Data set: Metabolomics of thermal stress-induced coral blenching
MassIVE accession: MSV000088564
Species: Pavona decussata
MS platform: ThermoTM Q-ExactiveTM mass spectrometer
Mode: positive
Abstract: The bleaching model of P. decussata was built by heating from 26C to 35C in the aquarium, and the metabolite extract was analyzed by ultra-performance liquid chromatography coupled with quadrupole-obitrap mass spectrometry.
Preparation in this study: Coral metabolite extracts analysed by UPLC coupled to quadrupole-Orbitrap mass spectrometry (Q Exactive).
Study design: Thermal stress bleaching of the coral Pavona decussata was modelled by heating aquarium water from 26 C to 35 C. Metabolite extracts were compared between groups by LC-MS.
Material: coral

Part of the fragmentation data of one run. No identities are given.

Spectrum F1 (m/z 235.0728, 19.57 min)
mz	intensity
54.9546	59.1
57.0704	63.3
84.9723	51.3
179.1057	57.1
207.0556	100.0
230.9572	70.4

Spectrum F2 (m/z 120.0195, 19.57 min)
mz	intensity
60.9581	5.1
68.9823	7.1
84.9598	11.5
86.9929	19.5
87.9937	5.5
88.9529	29.3
91.0545	44.6
102.9702	6.1
105.0034	100.0
106.0042	35.1
106.9630	9.2
107.0009	11.7
111.0230	5.2
120.0196	11.4

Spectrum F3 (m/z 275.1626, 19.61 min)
mz	intensity
57.0706	2.1
84.9602	4.1
159.0806	2.6
191.0703	2.5
215.0975	3.5
215.1430	100.0
216.1463	11.4
233.1059	31.9
251.1164	54.3
252.1198	3.3
261.1015	2.1
275.1635	14.5

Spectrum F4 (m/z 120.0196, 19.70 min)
mz	intensity
60.9583	6.1
68.9828	8.7
84.9600	18.7
86.9643	5.4
86.9932	20.5
87.9942	5.5
88.9529	27.8
91.0545	38.3
97.0078	6.3
105.0035	100.0
106.0042	34.3
106.9636	7.1
107.0010	16.0
120.0201	9.8

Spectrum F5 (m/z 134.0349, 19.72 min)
mz	intensity
68.9827	9.3
84.9601	33.8
86.9931	23.0
91.0243	6.2
102.9705	9.8
105.0035	100.0
106.0043	19.4
107.0011	9.9
119.0191	55.5
120.0198	12.9
120.9808	5.0
121.0164	5.2
123.0139	37.1
124.0146	7.4

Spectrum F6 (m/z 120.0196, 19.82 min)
mz	intensity
68.9824	9.1
84.9600	17.2
86.9563	6.7
86.9931	28.2
87.9565	4.6
87.9938	6.8
88.9529	31.8
91.0544	41.1
105.0034	100.0
106.0040	32.1
106.9633	9.7
107.0009	19.9
111.0229	5.4
120.0201	5.4

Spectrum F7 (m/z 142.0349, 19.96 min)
mz	intensity
56.9429	13.2
72.9376	34.3
84.9600	16.6
86.9930	13.5
90.9480	19.7
100.0246	50.9
105.0035	48.5
113.0191	22.5
113.9639	69.9
118.0350	30.9
119.0190	10.9
123.0140	16.7
128.0193	100.0
131.9742	49.8

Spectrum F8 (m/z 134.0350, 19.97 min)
mz	intensity
68.9826	8.6
84.9600	33.9
86.9930	22.9
91.0243	6.6
102.9705	9.0
105.0034	100.0
106.0042	19.1
107.0010	9.1
119.0190	52.8
120.0199	11.7
120.9808	5.1
121.0164	5.8
123.0138	37.2
124.0146	7.5

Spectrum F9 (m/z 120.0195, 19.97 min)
mz	intensity
68.9827	9.6
84.9601	14.4
86.9929	18.1
87.9938	6.7
88.9529	31.0
91.0243	7.3
91.0545	45.2
92.0577	6.7
97.0077	5.5
105.0034	100.0
106.0040	29.0
106.9635	10.8
107.0011	14.4
120.0201	8.3

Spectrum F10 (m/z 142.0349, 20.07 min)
mz	intensity
56.9428	15.0
72.9376	34.8
84.9600	15.2
86.9931	12.3
90.9480	19.1
100.0246	45.9
105.0035	45.9
113.0191	24.5
113.9639	69.6
118.0350	29.9
123.0140	16.8
127.0346	12.8
128.0193	100.0
131.9743	50.0

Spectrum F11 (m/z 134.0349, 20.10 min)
mz	intensity
68.9826	8.1
84.9601	39.3
86.9931	24.4
91.0243	6.0
102.9705	10.7
105.0035	100.0
106.0042	20.4
107.0011	10.1
119.0190	56.5
120.0199	12.7
120.9809	5.8
121.0165	5.9
123.0139	35.3
124.0147	7.6

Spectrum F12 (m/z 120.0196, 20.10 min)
mz	intensity
68.9826	10.0
84.9601	9.7
86.9928	22.4
87.9561	4.8
87.9940	8.5
88.9529	39.8
91.0546	37.7
92.0577	6.7
97.0079	4.6
105.0036	100.0
106.0044	35.0
106.9635	8.9
107.0010	15.9
120.0199	6.6
